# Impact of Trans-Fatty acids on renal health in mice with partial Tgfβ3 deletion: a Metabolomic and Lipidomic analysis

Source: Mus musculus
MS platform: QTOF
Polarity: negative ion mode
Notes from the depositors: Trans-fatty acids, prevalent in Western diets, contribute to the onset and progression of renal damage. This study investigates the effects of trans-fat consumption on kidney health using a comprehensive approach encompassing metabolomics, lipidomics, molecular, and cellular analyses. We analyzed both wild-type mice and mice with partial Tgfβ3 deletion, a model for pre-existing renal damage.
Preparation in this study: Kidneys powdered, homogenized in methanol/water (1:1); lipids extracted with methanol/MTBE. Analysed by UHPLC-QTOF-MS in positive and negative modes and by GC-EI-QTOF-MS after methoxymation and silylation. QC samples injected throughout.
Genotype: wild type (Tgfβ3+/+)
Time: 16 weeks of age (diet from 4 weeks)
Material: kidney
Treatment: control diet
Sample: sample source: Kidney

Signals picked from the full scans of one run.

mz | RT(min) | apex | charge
102.949 | 0.63 | 4.3e4 | 1
146.939 | 0.63 | 3.6e4 | 1
158.979 | 0.63 | 2.0e4 | 1
114.989 | 0.63 | 1.5e4 | 1
58.959 | 0.63 | 1.2e4 | -
336.859 | 0.63 | 1.0e4 | -
307.856 | 0.63 | 9.7e3 | -
304.910 | 0.63 | 9.4e3 | 1
217.861 | 0.63 | 9.0e3 | -
173.871 | 0.63 | 7.2e3 | -
129.881 | 0.63 | 5.9e3 | -
190.929 | 0.64 | 2.6e4 | 1
101.950 | 0.64 | 6.4e3 | -
102.934 | 0.66 | 5.9e3 | -
326.903 | 0.66 | 5.7e3 | -
258.915 | 0.66 | 5.1e3 | -
112.986 | 0.68 | 1.0e5 | -
248.960 | 0.68 | 3.6e4 | -
316.948 | 0.68 | 2.1e4 | -
264.934 | 0.68 | 7.5e3 | -
235.926 | 0.68 | 7.0e3 | -
173.104 | 0.68 | 5.1e3 | -
131.083 | 0.68 | 5.1e3 | -
168.028 | 0.69 | 4.4e4 | -
184.001 | 0.69 | 7.3e3 | -
154.062 | 0.69 | 5.9e3 | -
145.098 | 0.69 | 5.4e3 | -
134.047 | 0.71 | 1.2e5 | -
396.127 | 0.71 | 5.0e4 | 1
181.071 | 0.71 | 4.2e4 | -
146.046 | 0.71 | 3.0e4 | -
118.051 | 0.71 | 2.6e4 | -
104.035 | 0.71 | 2.5e4 | -
102.056 | 0.71 | 2.2e4 | -
335.063 | 0.71 | 9.0e3 | -
107.037 | 0.71 | 8.7e3 | -
309.097 | 0.71 | 8.1e3 | -
341.109 | 0.71 | 6.8e3 | -
180.066 | 0.71 | 6.4e3 | -
100.041 | 0.71 | 5.6e3 | -
277.122 | 0.71 | 4.8e3 | -
124.007 | 0.73 | 4.8e5 | 1
267.074 | 0.73 | 1.4e5 | 1
135.031 | 0.73 | 6.5e4 | 1
243.062 | 0.73 | 3.9e4 | 1
128.035 | 0.73 | 3.5e4 | 1
98.949 | 0.73 | 2.9e4 | -
179.056 | 0.73 | 1.6e4 | -
193.035 | 0.73 | 1.5e4 | -
271.004 | 0.73 | 1.4e4 | -
139.984 | 0.73 | 1.3e4 | -
100.946 | 0.73 | 1.1e4 | -
111.019 | 0.73 | 9.1e3 | -
110.025 | 0.73 | 8.6e3 | -
142.998 | 0.73 | 8.1e3 | -
181.965 | 0.73 | 7.7e3 | -
92.026 | 0.73 | 7.4e3 | -
113.025 | 0.73 | 7.3e3 | -
336.061 | 0.73 | 6.8e3 | -
132.029 | 0.73 | 6.7e3 | -
119.036 | 0.73 | 6.6e3 | -
302.066 | 0.73 | 6.5e3 | -
325.032 | 0.73 | 6.0e3 | -
68.996 | 0.73 | 5.8e3 | -
357.081 | 0.73 | 5.6e3 | -
377.085 | 0.73 | 5.4e3 | -
293.043 | 0.73 | 5.4e3 | -
95.935 | 0.73 | 4.9e3 | -
93.045 | 0.73 | 4.7e3 | -
286.978 | 0.73 | 4.6e3 | -
360.072 | 0.74 | 8.6e4 | 1
151.026 | 0.74 | 5.6e4 | 1
218.103 | 0.74 | 2.3e4 | 1
337.045 | 0.74 | 1.6e4 | 1
108.020 | 0.74 | 1.6e4 | -
390.954 | 0.74 | 1.3e4 | -
955.972 | 0.74 | 1.3e4 | 1
267.945 | 0.74 | 1.0e4 | -
214.048 | 0.74 | 1.0e4 | -
305.919 | 0.74 | 8.4e3 | -
195.052 | 0.74 | 5.7e3 | -
375.131 | 0.74 | 5.4e3 | 1
332.018 | 0.74 | 5.3e3 | -
160.841 | 0.76 | 1.5e5 | -
162.839 | 0.76 | 1.3e5 | -
185.022 | 0.76 | 1.2e5 | 1
197.807 | 0.76 | 5.1e4 | -
110.985 | 0.76 | 5.0e4 | -
164.835 | 0.76 | 4.6e4 | -
195.810 | 0.76 | 3.9e4 | -
125.873 | 0.76 | 3.8e4 | -
127.869 | 0.76 | 2.7e4 | -
187.041 | 0.76 | 1.8e4 | -
303.921 | 0.76 | 1.3e4 | -
78.959 | 0.76 | 1.2e4 | -
115.020 | 0.76 | 1.2e4 | -
273.910 | 0.76 | 1.1e4 | -
200.881 | 0.76 | 1.0e4 | -
152.995 | 0.76 | 9.1e3 | -
158.847 | 0.76 | 8.3e3 | -
141.867 | 0.76 | 7.7e3 | -
185.875 | 0.76 | 7.0e3 | -
157.844 | 0.76 | 5.7e3 | -
255.088 | 0.76 | 5.5e3 | -
126.881 | 0.76 | 5.4e3 | -
93.035 | 0.76 | 5.1e3 | -
143.865 | 0.76 | 4.9e3 | -
381.111 | 0.76 | 4.8e3 | -
129.867 | 0.76 | 4.7e3 | -
187.872 | 0.76 | 4.7e3 | -
274.917 | 0.76 | 4.6e3 | -
273.038 | 0.78 | 4.6e4 | 1
242.080 | 0.78 | 3.6e4 | -
89.024 | 0.78 | 1.8e4 | -
203.034 | 0.78 | 6.1e3 | -
178.920 | 0.78 | 5.7e3 | -
302.101 | 0.79 | 9.7e3 | -
121.029 | 0.81 | 1.4e4 | 1
144.045 | 0.81 | 5.5e3 | -
376.191 | 0.83 | 7.7e3 | 1
182.059 | 0.83 | 5.0e3 | -
213.056 | 0.84 | 8.7e3 | -
242.176 | 0.84 | 5.4e3 | -
176.980 | 0.86 | 6.0e3 | -
343.073 | 0.86 | 5.0e3 | -
126.996 | 0.91 | 7.1e4 | 1
102.949 | 0.91 | 1.4e4 | -
190.929 | 0.91 | 9.2e3 | -
262.971 | 0.91 | 9.0e3 | 1
288.970 | 0.91 | 6.9e3 | -
146.939 | 0.93 | 1.2e4 | 1
134.988 | 0.93 | 9.7e3 | -
178.978 | 0.93 | 9.0e3 | -
58.959 | 0.93 | 5.0e3 | -
180.974 | 0.94 | 1.8e4 | 1
92.994 | 0.94 | 7.2e3 | -
136.984 | 0.96 | 1.7e4 | 1
558.120 | 1.03 | 6.9e3 | 1
365.164 | 1.08 | 7.4e3 | 1
269.123 | 1.08 | 5.0e3 | -
289.087 | 1.16 | 6.5e3 | -
309.207 | 1.18 | 6.4e3 | 1
311.223 | 1.19 | 1.4e4 | 1
254.980 | 1.19 | 7.9e3 | -
982.990 | 1.23 | 6.9e3 | -
335.223 | 1.31 | 4.8e3 | -
226.998 | 1.34 | 4.6e3 | -
265.149 | 1.41 | 1.3e5 | 1
96.961 | 1.41 | 2.0e4 | -
297.154 | 1.49 | 2.3e4 | 1
206.988 | 1.53 | 6.1e3 | -
265.157 | 1.56 | 3.0e4 | 1
309.175 | 1.58 | 5.0e4 | 1
293.212 | 1.59 | 5.0e3 | 1
666.061 | 1.63 | 9.2e4 | 1
295.228 | 1.64 | 8.1e3 | 1
353.201 | 1.66 | 3.1e4 | 1
255.233 | 1.69 | 8.5e3 | 1
397.227 | 1.71 | 1.4e4 | 1
311.169 | 1.74 | 8.9e4 | 1
441.253 | 1.74 | 6.5e3 | 1
319.228 | 1.74 | 6.3e3 | 1
325.185 | 1.79 | 1.1e5 | 1
297.244 | 1.81 | 7.1e3 | 1
329.030 | 1.88 | 9.3e3 | -
293.180 | 1.93 | 5.1e4 | 1
255.011 | 1.93 | 7.3e3 | -
421.227 | 1.96 | 6.2e3 | 1
555.273 | 1.99 | 7.4e3 | 1
507.274 | 2.01 | 1.0e4 | 1
355.029 | 2.03 | 1.4e4 | -
327.185 | 2.08 | 5.8e3 | -
327.233 | 2.14 | 9.8e3 | 1
544.268 | 2.14 | 7.8e3 | 1
476.279 | 2.16 | 1.4e4 | -
568.267 | 2.16 | 6.1e3 | 1
500.280 | 2.18 | 1.3e5 | 1
612.331 | 2.18 | 3.3e4 | 1
303.233 | 2.18 | 1.3e4 | 1
564.332 | 2.21 | 5.4e4 | 1
588.331 | 2.21 | 4.0e4 | 1
337.206 | 2.21 | 1.7e4 | 1
504.310 | 2.21 | 7.2e3 | 1
528.310 | 2.21 | 5.1e3 | 1
524.280 | 2.29 | 1.6e5 | 1
592.266 | 2.29 | 5.2e3 | 1
624.203 | 2.29 | 4.7e3 | 1
476.279 | 2.33 | 1.8e4 | 1
500.280 | 2.34 | 1.1e5 | -
381.232 | 2.34 | 9.5e3 | 1
452.279 | 2.39 | 1.3e4 | 1
680.378 | 2.41 | 4.5e3 | 1
425.258 | 2.43 | 4.8e3 | 1
483.273 | 2.44 | 1.9e4 | 1
712.404 | 2.44 | 4.6e3 | 1
339.201 | 2.48 | 5.3e4 | 1
509.289 | 2.49 | 6.2e3 | 1
590.346 | 2.54 | 6.3e3 | 1
736.139 | 2.56 | 4.1e4 | 1
568.326 | 2.56 | 8.2e3 | 1
656.379 | 2.59 | 2.3e4 | 1
624.352 | 2.59 | 8.3e3 | 1
452.279 | 2.61 | 1.0e5 | 1
582.341 | 2.61 | 1.0e4 | 1
526.294 | 2.61 | 7.9e3 | 1
496.269 | 2.63 | 1.9e4 | 1
255.233 | 2.63 | 7.4e3 | 1
264.966 | 2.63 | 5.2e3 | -
670.394 | 2.64 | 1.0e4 | 1
638.368 | 2.64 | 7.4e3 | 1
685.253 | 2.68 | 4.8e3 | 1
540.333 | 2.69 | 2.5e5 | 1
480.310 | 2.69 | 3.4e4 | 1
608.320 | 2.69 | 7.9e3 | 1
478.294 | 2.71 | 1.2e4 | 1
321.211 | 2.74 | 5.4e3 | 1
460.284 | 2.81 | 5.3e3 | 1
594.342 | 2.88 | 8.8e3 | 1
666.368 | 2.88 | 6.1e3 | 1
391.225 | 2.88 | 5.0e3 | 1
498.192 | 2.89 | 8.4e3 | 1
528.310 | 2.91 | 5.2e3 | 1
608.357 | 2.93 | 1.1e4 | 1
478.295 | 2.94 | 8.3e4 | 1
666.395 | 2.99 | 7.6e3 | 1
698.424 | 2.99 | 5.1e3 | 1
685.402 | 3.03 | 8.4e3 | 1
552.332 | 3.04 | 6.2e3 | 1
423.252 | 3.06 | 7.4e3 | -
566.347 | 3.08 | 2.2e4 | 1
436.284 | 3.19 | 2.8e4 | 1
610.373 | 3.19 | 7.9e3 | -
642.399 | 3.21 | 2.5e4 | 1
474.193 | 3.23 | 7.4e3 | 1
729.384 | 3.24 | 6.5e3 | 1
485.283 | 3.26 | 3.4e4 | 1
578.346 | 3.39 | 5.2e3 | 1
526.352 | 3.41 | 2.0e4 | 1
480.310 | 3.48 | 1.6e4 | 1
462.300 | 3.54 | 1.7e4 | 1
652.384 | 3.54 | 8.9e3 | 1
806.216 | 3.54 | 8.7e3 | 1
594.342 | 3.59 | 8.5e3 | 1
471.255 | 3.64 | 4.6e3 | 1
500.208 | 3.66 | 1.2e4 | 1
654.365 | 3.69 | 7.2e3 | -
596.357 | 3.73 | 1.2e4 | 1
578.347 | 3.78 | 6.5e3 | 1
610.373 | 3.79 | 3.7e4 | 1
437.268 | 3.79 | 1.1e4 | 1
546.282 | 3.79 | 4.9e3 | 1
623.218 | 3.79 | 4.5e3 | -
625.231 | 3.79 | 4.5e3 | 1
480.311 | 3.81 | 2.1e5 | 1
524.301 | 3.81 | 1.2e5 | 1
327.233 | 3.81 | 3.7e4 | 1
666.399 | 3.81 | 1.1e4 | 1
283.265 | 3.81 | 8.3e3 | 1
548.297 | 3.81 | 7.5e3 | 1
580.234 | 3.81 | 6.6e3 | 1
684.410 | 3.81 | 5.6e3 | 1
698.425 | 3.86 | 5.8e3 | 1
303.233 | 3.88 | 4.6e4 | 1
439.209 | 3.88 | 6.7e3 | 1
449.164 | 3.88 | 6.3e3 | 1
480.182 | 3.88 | 5.6e3 | 1
465.208 | 3.88 | 5.6e3 | 1
494.161 | 3.88 | 4.8e3 | 1
425.164 | 3.89 | 4.9e3 | 1
470.160 | 3.89 | 4.9e3 | 1
413.213 | 3.89 | 4.6e3 | 1
279.233 | 3.91 | 7.3e3 | 1
415.209 | 3.91 | 6.9e3 | 1
508.341 | 3.94 | 1.2e4 | 1
568.364 | 3.96 | 1.0e5 | 1
409.273 | 4.04 | 4.6e3 | 1
419.257 | 4.23 | 8.9e3 | 1
620.357 | 4.29 | 8.9e3 | 1
606.377 | 4.31 | 5.1e3 | 1
417.208 | 4.39 | 1.1e4 | 1
255.233 | 4.39 | 6.8e3 | 1
403.229 | 4.39 | 5.2e3 | 1
391.209 | 4.41 | 1.5e4 | 1
401.164 | 4.41 | 8.8e3 | 1
432.182 | 4.41 | 8.7e3 | 1
446.162 | 4.41 | 7.4e3 | 1
389.213 | 4.41 | 7.4e3 | 1
580.362 | 4.41 | 4.6e3 | 1
451.284 | 4.51 | 6.4e3 | -
464.315 | 4.61 | 1.8e4 | 1
329.249 | 4.66 | 4.8e3 | 1
417.224 | 4.91 | 5.9e3 | 1
443.224 | 4.91 | 5.0e3 | 1
281.249 | 4.93 | 5.3e3 | 1
502.224 | 4.98 | 2.5e4 | 1
473.272 | 4.98 | 9.8e3 | 1
561.301 | 4.98 | 5.4e3 | 1
492.195 | 4.99 | 7.3e3 | 1
465.306 | 5.44 | 1.1e5 | 1
338.985 | 5.78 | 7.4e3 | -
252.997 | 5.89 | 5.7e3 | 1
445.239 | 6.26 | 7.9e3 | 1
419.240 | 6.28 | 8.3e3 | 1
283.265 | 6.28 | 6.4e3 | 1
474.193 | 6.28 | 6.0e3 | 1
460.213 | 6.28 | 6.0e3 | 1
429.195 | 6.28 | 5.8e3 | 1
224.965 | 6.63 | 5.5e3 | -
270.971 | 6.76 | 4.9e3 | 1
834.548 | 7.01 | 6.0e3 | 1
832.534 | 7.06 | 6.6e3 | -
812.508 | 7.44 | 1.0e4 | 1
814.522 | 7.46 | 5.5e3 | 1
458.003 | 7.68 | 9.7e3 | -
756.482 | 7.73 | 5.0e3 | 1
882.549 | 7.84 | 4.5e3 | 1
606.040 | 7.86 | 4.5e3 | -
294.994 | 7.91 | 5.5e3 | -
579.390 | 7.93 | 8.6e3 | 1
281.010 | 8.29 | 1.0e4 | -
830.553 | 8.31 | 4.6e3 | -
758.497 | 8.33 | 6.6e3 | 1
796.513 | 8.38 | 5.4e3 | 1
532.022 | 8.58 | 6.3e3 | -
385.982 | 8.68 | 5.1e3 | -
812.511 | 8.79 | 7.0e3 | 1
309.964 | 8.86 | 9.6e3 | 1
384.984 | 8.86 | 8.9e3 | -
220.976 | 8.88 | 4.7e3 | -
373.954 | 8.94 | 9.2e3 | -
816.539 | 9.08 | 5.4e3 | -
818.550 | 9.08 | 5.2e3 | -
383.983 | 9.18 | 3.2e4 | -
948.990 | 9.31 | 4.6e3 | 2
206.974 | 9.41 | 2.2e4 | 1
519.327 | 9.41 | 1.2e4 | 1
533.343 | 9.41 | 1.1e4 | 1
994.936 | 9.41 | 9.2e3 | -
118.993 | 9.41 | 6.0e3 | -
93.909 | 9.41 | 5.2e3 | -
352.856 | 9.41 | 4.8e3 | -
547.323 | 9.43 | 1.4e5 | 1
521.324 | 9.43 | 5.7e4 | 1
566.247 | 9.43 | 4.8e4 | 1
162.983 | 9.43 | 1.8e4 | 1
887.671 | 9.43 | 1.6e4 | 1
558.216 | 9.43 | 1.4e4 | -
576.276 | 9.43 | 1.4e4 | 1
91.912 | 9.43 | 1.2e4 | -
145.931 | 9.43 | 8.0e3 | -
531.238 | 9.43 | 5.5e3 | 1
556.218 | 9.46 | 2.2e4 | -
192.993 | 9.46 | 8.4e3 | -
92.920 | 9.46 | 5.0e3 | -
174.956 | 9.48 | 1.3e4 | -
130.966 | 9.48 | 7.5e3 | -
559.218 | 9.48 | 4.7e3 | -
557.221 | 9.53 | 7.2e3 | -
798.529 | 9.79 | 1.0e4 | 1
776.499 | 9.88 | 4.9e4 | 1
830.554 | 10.01 | 5.0e3 | 1
904.600 | 10.16 | 1.3e4 | 1
549.338 | 10.16 | 6.7e3 | 1
329.030 | 10.44 | 4.5e3 | 1
384.984 | 10.48 | 9.1e3 | -
794.509 | 10.61 | 4.6e3 | -
742.502 | 10.74 | 5.2e3 | -
281.010 | 10.81 | 9.5e3 | -
868.569 | 10.81 | 4.8e3 | 1
922.610 | 10.88 | 8.2e3 | 1
798.529 | 10.89 | 1.0e4 | 1
740.488 | 10.89 | 6.2e3 | 1
264.966 | 11.04 | 5.4e3 | -
1068.668 | 11.11 | 9.0e3 | 1
778.515 | 11.13 | 6.2e4 | 1
235.943 | 11.13 | 5.2e3 | -
865.503 | 11.13 | 4.5e3 | -
817.502 | 11.21 | 5.8e3 | -
745.552 | 11.28 | 1.6e5 | 1
813.537 | 11.29 | 9.8e3 | 1
782.533 | 11.31 | 9.3e3 | 1
685.529 | 11.31 | 4.9e3 | -
769.502 | 11.33 | 6.0e3 | 1
906.616 | 11.38 | 1.6e4 | 1
383.983 | 11.59 | 3.5e4 | -
252.997 | 11.59 | 4.5e3 | -
733.550 | 11.69 | 8.1e3 | -
125.873 | 11.71 | 6.2e3 | -
532.021 | 11.79 | 6.5e3 | -
458.003 | 11.81 | 1.1e4 | -
220.976 | 11.83 | 4.9e3 | -
770.531 | 11.83 | 4.5e3 | 1
355.029 | 11.84 | 1.2e4 | -
127.870 | 11.88 | 4.9e3 | -
338.984 | 11.89 | 8.3e3 | -
116.929 | 12.01 | 6.2e3 | -
447.976 | 12.03 | 4.5e3 | -
375.951 | 12.06 | 4.7e3 | -
373.954 | 12.09 | 1.1e4 | -
744.563 | 12.11 | 9.0e3 | -
